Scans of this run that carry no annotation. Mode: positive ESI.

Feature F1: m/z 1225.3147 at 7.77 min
strong (>30%): 209.008 223.062 226.943 227.027 241.783 268.981 281.055 282.959 283.045 285.022 297.070 299.060 301.072 332.871 341.016 355.064 356.071 359.084 360.024 361.028 362.945 371.099 372.093 416.040 429.081 431.089 525.836 576.732 685.452 1223.769 1225.297
medium (5-30%): 158.959 342.000 415.030 446.123 1097.071

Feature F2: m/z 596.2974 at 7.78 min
strong (>30%): 596.291
medium (5-30%): 388.669 441.219 497.282 498.275 498.285 593.441 594.339
weak (<5%): 82.974 123.116 127.033 137.912 137.945 146.101 153.163 158.972 198.051 201.969 211.151 229.146 242.855 243.140 271.179 275.116 292.118 292.332 365.193 386.158 423.203 474.924 523.338 531.116 546.361 547.343 563.827 593.352

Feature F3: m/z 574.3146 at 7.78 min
strong (>30%): 100.017 116.015 242.985 259.165 348.170 431.137 445.192 537.306
medium (5-30%): 113.040 137.137 140.871 209.079 247.235 261.007 290.077 299.049 323.214 346.794 348.204 361.135 375.083 380.733 397.976 417.193 433.139 446.241 447.201 459.728 465.288 531.324 532.321 535.386 538.277 543.266 554.532 571.505

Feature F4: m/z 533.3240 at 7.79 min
strong (>30%): 197.032 224.145 251.122 288.250 291.083 329.094 329.123 403.199 404.205 441.440 459.269 515.343 531.382 533.323
medium (5-30%): 109.988 158.962 161.129 177.161 197.092 248.254 261.255 291.187 292.087 317.798 325.210 347.140 374.286 382.186 390.291 425.787 426.781 461.407 491.385 507.806 513.143 530.398

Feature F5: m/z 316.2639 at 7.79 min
strong (>30%): 316.264
medium (5-30%): 80.072 128.063 146.072 156.008 160.113 160.146 170.093 175.098 179.041 182.079 185.122 185.878 190.119 200.112 214.082 216.137 230.120 230.152 232.169 242.124 246.048 246.181 246.819 247.189 258.137 260.055 262.079 284.115 286.215 291.180 296.235 297.974 300.228 301.237 302.241

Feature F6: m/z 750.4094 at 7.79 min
strong (>30%): 487.951 695.345 709.378 710.379 711.383 712.384
medium (5-30%): 61.937 117.094 129.984 175.035 177.903 188.812 223.142 226.946 245.942 251.075 342.276 354.801 386.341 397.135 402.184 403.250 407.189 436.390 558.900 579.306 599.771 609.318 609.358 623.381 629.758 655.315 696.121 696.336 696.782 748.164

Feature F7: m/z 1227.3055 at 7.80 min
strong (>30%): 359.024 359.063 373.095 1225.302 1227.296
medium (5-30%): 90.978 228.036 229.204 243.942 268.004 281.053 281.134 354.655 356.069 357.051 360.029 361.018 373.840 374.081 430.078 433.017 448.116 482.016 537.291 559.290 565.419 596.301 762.099 885.501 988.360 1055.728 1174.891 1177.457 1179.069 1199.758 1225.505

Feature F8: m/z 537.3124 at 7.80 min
strong (>30%): 537.309
medium (5-30%): 153.122 367.941 521.341 535.389
weak (<5%): 160.125 161.094 172.856 221.916 225.040 267.927 275.116 282.249 299.057 307.201 329.090 335.202 336.810 345.343 353.224 357.212 362.286 363.708 379.805 384.938 393.297 408.181 425.208 432.197 433.307 457.695 483.420 506.699 508.447 529.081 535.344

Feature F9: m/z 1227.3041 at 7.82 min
strong (>30%): 285.020 287.007 325.073 355.059 357.063 358.123 362.934 413.242 431.089 954.614 1225.287 1227.302
medium (5-30%): 176.785 184.886 207.018 223.050 224.927 236.798 268.993 284.991 297.109 303.060 326.978 341.023 343.004 355.124 356.068 429.087 431.056 712.155 789.154 845.784 994.608 1059.469 1158.649 1199.268

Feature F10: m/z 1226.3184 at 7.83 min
strong (>30%): 86.092 135.013 148.063 203.102 207.244 226.934 253.110 254.873 281.043 282.076 286.004 299.066 341.019 356.051 357.068 359.039 360.020 371.099 429.080 431.087 477.035 521.136 921.146 984.977 1198.787 1226.310
medium (5-30%): 223.062 362.032 429.112 430.098 565.421 609.628 641.822 1034.482 1154.594 1157.687

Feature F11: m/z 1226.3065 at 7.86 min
strong (>30%): 287.011 341.017 343.013 356.067 357.068 373.091 374.105 565.424 1226.295
medium (5-30%): 135.879 148.061 189.806 209.027 225.073 265.963 281.041 282.051 283.050 284.920 284.999 295.215 299.054 355.063 371.101 395.154 408.133 413.652 429.091 481.317 550.616 561.518 594.450 685.422 761.917 1116.712 1197.035

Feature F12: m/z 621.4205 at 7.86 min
strong (>30%): 621.416
medium (5-30%): 133.105 168.937 171.112 175.090 210.145 242.963 252.878 267.090 281.998 282.276 286.940 290.162 297.143 306.019 312.318 316.266 333.252 340.356 341.363 358.209 377.821 389.269 394.149 413.154 460.210 484.365 487.379 497.317 521.345 573.585 578.319 580.436 605.531 618.752 619.412

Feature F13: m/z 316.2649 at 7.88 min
strong (>30%): 300.231 316.264
medium (5-30%): 135.073 145.083 149.133 155.014 169.072 178.001 194.843 196.103 197.105 200.064 200.092 216.134 227.153 230.155 231.156 231.174 245.171 248.147 260.065 271.126 273.204 273.237 285.324 286.216 287.238 296.982 299.753 299.942 301.238 301.274 314.185
weak (<5%): 189.041 214.216 216.040

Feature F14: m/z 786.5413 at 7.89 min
strong (>30%): 122.097
medium (5-30%): 49.985 65.918 106.063 107.071 122.020 123.096 124.088 180.108 223.163 228.148 236.985 250.168 323.127 343.189 377.145 380.367 383.135 384.154 392.011 407.241 433.393 440.236 450.831 495.261 496.263 551.322 552.329 553.324 567.045 580.729 607.383 608.411 609.402 663.451 685.424

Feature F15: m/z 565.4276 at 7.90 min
strong (>30%): 197.085 563.375 565.422
medium (5-30%): 90.991 109.103 121.103 136.088 147.945 155.056 174.858 176.074 177.126 189.869 198.088 199.002 201.122 208.137 208.924 209.163 215.146 246.017 265.062 317.975 329.240 342.987 347.332 349.166 398.207 399.176 410.162 451.237 521.381 524.372 549.981 563.447 563.554

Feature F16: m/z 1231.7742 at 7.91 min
strong (>30%): 259.171 565.422 566.427 568.369 631.400 685.439 703.413 993.624 994.622 1196.745 1198.754 1199.785 1200.773 1227.294 1228.283 1228.314 1228.326 1229.290 1231.772
medium (5-30%): 330.185 369.206 427.240 567.405 567.424 661.391 704.432 734.403 907.570 937.542 980.598 993.576 995.625 1010.565 1156.706 1157.691 1197.758

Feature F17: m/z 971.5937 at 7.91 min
strong (>30%): 896.486 897.510 898.524 939.598
medium (5-30%): 146.935 169.925 183.064 307.195 310.177 313.223 354.172 401.195 403.163 495.255 523.377 526.453 557.400 605.458 665.411 685.415 734.426 842.442 857.414 857.452 859.452 869.511 870.524 888.501 895.473 895.511 896.493 899.524 917.540 938.583 940.608 953.579

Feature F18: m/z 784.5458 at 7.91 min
strong (>30%): 122.097
medium (5-30%): 107.070 123.094 124.088 275.116 439.201 495.261 496.267 551.322 552.331 553.324 607.394 609.383
weak (<5%): 56.984 62.977 86.000 106.064 118.123 125.091 147.121 225.907 250.993 310.941 354.202 383.135 454.333 663.448 664.444 685.458 686.440 782.560

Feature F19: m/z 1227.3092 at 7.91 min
strong (>30%): 565.425 685.435 686.432 1225.305 1227.294
medium (5-30%): 150.041 153.050 169.821 237.102 265.023 301.057 355.068 357.063 358.070 359.020 416.182 417.052 430.209 431.097 431.746 432.090 493.834 559.497 566.426 567.367 567.380 567.432 569.361 687.419 747.456 980.597 984.934 994.623 1042.095 1198.766 1199.776

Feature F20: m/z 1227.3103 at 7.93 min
strong (>30%): 685.422 1225.287 1227.304
medium (5-30%): 105.072 165.095 223.131 226.948 259.159 284.991 294.935 300.067 337.046 344.017 347.173 356.070 358.067 359.028 362.930 371.105 430.094 431.082 465.723 563.578 565.422 565.432 566.445 566.498 567.421 567.478 681.210 685.456 686.434 687.426 781.720 993.574 1089.579

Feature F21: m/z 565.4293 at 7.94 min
strong (>30%): 563.373
medium (5-30%): 80.967 121.099 142.936 151.146 214.164 226.878 235.056 248.135 251.185 259.156 266.824 280.211 282.278 291.208 307.208 310.305 369.198 375.269 422.296 424.868 438.347 451.250 465.852 475.259 478.793 505.338 507.350 509.045 519.308 523.392 547.455 562.411 563.049 563.436 565.423

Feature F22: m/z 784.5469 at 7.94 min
strong (>30%): 122.097
medium (5-30%): 107.071 123.093 124.086 495.264 663.445
weak (<5%): 56.030 81.987 106.063 122.030 123.996 125.091 245.109 329.192 433.150 439.204 440.201 496.260 496.268 544.851 545.362 551.325 552.328 564.712 607.389 630.738 663.453 664.467 685.435 781.002

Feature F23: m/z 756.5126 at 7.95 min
strong (>30%): 94.063 95.088 685.431 686.436 691.906 713.399 756.515
medium (5-30%): 50.967 154.106 157.123 265.980 297.185 363.150 430.288 440.216 446.713 447.302 475.303 495.270 496.264 496.301 498.272 526.353 557.457 559.456 583.867 594.728 607.379 641.294 656.443 671.598 675.511 692.906 712.397 744.001 754.507

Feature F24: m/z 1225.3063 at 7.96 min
strong (>30%): 149.048 152.043 207.021 210.992 221.081 225.053 226.950 229.144 254.864 281.056 283.045 287.014 299.053 341.017 342.014 343.017 345.007 355.071 356.072 357.071 358.063 359.035 362.025 371.105 372.108 373.098 415.387 429.086 429.130 430.089 432.081 445.114 565.430 636.836 685.436 686.442

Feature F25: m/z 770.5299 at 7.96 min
strong (>30%): 108.080 439.198 685.445 768.515
medium (5-30%): 107.071 107.964 109.081 110.075 138.090 178.996 181.994 213.178 219.180 226.958 257.940 261.217 275.285 282.156 383.137 413.269 438.268 458.752 475.316 495.274 551.324 621.401 686.443 687.435 698.945 699.961 701.451 709.959 722.465 766.486 767.503

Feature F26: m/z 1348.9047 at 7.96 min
strong (>30%): 685.434 686.439
medium (5-30%): 687.434 688.450
weak (<5%): 226.959 265.957 292.105 347.128 362.908 409.120 446.957 459.665 460.801 469.157 490.893 498.023 548.504 550.743 605.635 621.698 652.003 664.451 664.464 676.243 681.730 684.916 684.966 685.537 685.841 686.357 687.527 688.351 703.442 705.437 726.456 1014.671

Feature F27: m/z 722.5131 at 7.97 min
strong (>30%): 685.434
medium (5-30%): 495.265 551.327 686.433
weak (<5%): 328.077 383.137 384.141 439.201 440.209 496.266 552.327 607.391 608.386 663.438 682.903 686.632 720.502

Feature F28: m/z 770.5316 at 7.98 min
strong (>30%): 108.080
medium (5-30%): 45.928 74.073 80.018 84.936 106.062 107.970 109.080 110.076 117.087 145.904 191.039 363.169 435.277 439.206 441.273 466.796 472.762 495.266 501.256 515.242 515.400 551.326 600.161 608.388 619.248 631.472 664.513 685.246 685.427 686.439 720.470 727.379 750.234 768.462

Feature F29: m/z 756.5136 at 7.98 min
strong (>30%): 94.067 685.426 686.433
medium (5-30%): 69.033 98.072 131.064 147.087 216.169 227.153 301.143 311.169 318.117 367.151 373.828 409.252 423.261 437.651 551.373 563.386 600.136 607.394 609.269 609.397 612.920 619.957 647.413 687.446 692.916 712.394 720.497 752.514 754.328

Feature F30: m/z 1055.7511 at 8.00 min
strong (>30%): 393.296 685.434 686.436
medium (5-30%): 394.299 687.439
weak (<5%): 149.021 395.306 688.440

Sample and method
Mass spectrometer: maXis
Extract: methanol
Run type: standard
Dose: 10 µM
Title: NIH Pharmacologically Active Library
Accession: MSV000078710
